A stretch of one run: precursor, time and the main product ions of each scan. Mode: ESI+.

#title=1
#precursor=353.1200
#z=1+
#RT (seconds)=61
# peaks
MZ=86.0965 | ab=8.7
MZ=110.9385 | ab=7.0
MZ=120.0810 | ab=13.2
MZ=157.0782 | ab=6.5
MZ=207.1135 | ab=8.4
MZ=211.9522 | ab=7.9
MZ=220.7742 | ab=7.3
MZ=247.1422 | ab=8.2
MZ=325.8972 | ab=7.9
MZ=353.1202 | ab=100.0

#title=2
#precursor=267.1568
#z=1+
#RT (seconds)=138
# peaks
MZ=59.0496 | ab=15.3
MZ=81.0700 | ab=8.8
MZ=109.0650 | ab=12.7
MZ=121.0648 | ab=10.2
MZ=145.1016 | ab=9.4
MZ=149.0962 | ab=8.3
MZ=161.0965 | ab=8.7
MZ=222.0757 | ab=8.3
MZ=251.1641 | ab=8.9
MZ=267.1563 | ab=100.0

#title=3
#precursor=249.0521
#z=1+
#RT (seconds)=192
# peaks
MZ=91.1220 | ab=23.6
MZ=91.8885 | ab=57.6
MZ=95.0855 | ab=31.6
MZ=99.0440 | ab=29.7
MZ=114.8998 | ab=25.2
MZ=124.0873 | ab=34.3
MZ=125.0904 | ab=37.8
MZ=144.1706 | ab=25.8
MZ=191.1070 | ab=27.6
MZ=249.0525 | ab=100.0

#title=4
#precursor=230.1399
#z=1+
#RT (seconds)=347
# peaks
MZ=63.9428 | ab=3.5
MZ=81.0699 | ab=4.2
MZ=97.0217 | ab=3.9
MZ=121.1643 | ab=4.0
MZ=148.0871 | ab=8.2
MZ=177.8714 | ab=4.3
MZ=200.9549 | ab=4.9
MZ=212.1648 | ab=9.1
MZ=230.1400 | ab=100.0

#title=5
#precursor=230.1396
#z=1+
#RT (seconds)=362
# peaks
MZ=61.0761 | ab=3.3
MZ=109.1016 | ab=4.1
MZ=140.9794 | ab=4.3
MZ=148.0870 | ab=12.2
MZ=149.1324 | ab=5.1
MZ=165.9626 | ab=8.9
MZ=184.8893 | ab=9.1
MZ=195.1384 | ab=8.5
MZ=212.1647 | ab=9.2
MZ=230.1399 | ab=100.0

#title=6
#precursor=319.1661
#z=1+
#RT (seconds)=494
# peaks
MZ=90.9766 | ab=2.3
MZ=182.8946 | ab=2.1
MZ=184.8891 | ab=37.4
MZ=213.1136 | ab=2.8
MZ=252.8761 | ab=2.1
MZ=319.1664 | ab=100.0

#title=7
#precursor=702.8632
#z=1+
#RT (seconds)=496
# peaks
MZ=90.9766 | ab=45.8
MZ=158.9640 | ab=54.3
MZ=226.9513 | ab=100.0
MZ=294.9390 | ab=4.0
MZ=362.9259 | ab=10.5

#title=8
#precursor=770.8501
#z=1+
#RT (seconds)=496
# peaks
MZ=90.9766 | ab=55.2
MZ=91.8889 | ab=5.1
MZ=158.9640 | ab=62.0
MZ=226.9513 | ab=100.0
MZ=362.9261 | ab=11.0

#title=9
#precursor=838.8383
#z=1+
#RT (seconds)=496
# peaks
MZ=59.0496 | ab=6.1
MZ=90.9766 | ab=45.5
MZ=158.9640 | ab=66.5
MZ=226.9513 | ab=100.0
MZ=362.9268 | ab=13.5
MZ=430.9130 | ab=7.5

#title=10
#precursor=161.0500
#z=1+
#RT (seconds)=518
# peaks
MZ=84.9597 | ab=32.6
MZ=113.9637 | ab=27.3
MZ=116.9663 | ab=16.1
MZ=128.9511 | ab=25.3
MZ=131.9744 | ab=17.3
MZ=132.9701 | ab=23.8
MZ=138.0344 | ab=100.0
MZ=139.9823 | ab=51.3
MZ=140.0299 | ab=18.4
MZ=161.0500 | ab=24.6

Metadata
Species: Homo sapiens
Mass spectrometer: Q Exactive
Sample: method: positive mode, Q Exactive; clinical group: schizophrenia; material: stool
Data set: Schizophrenia and aging study
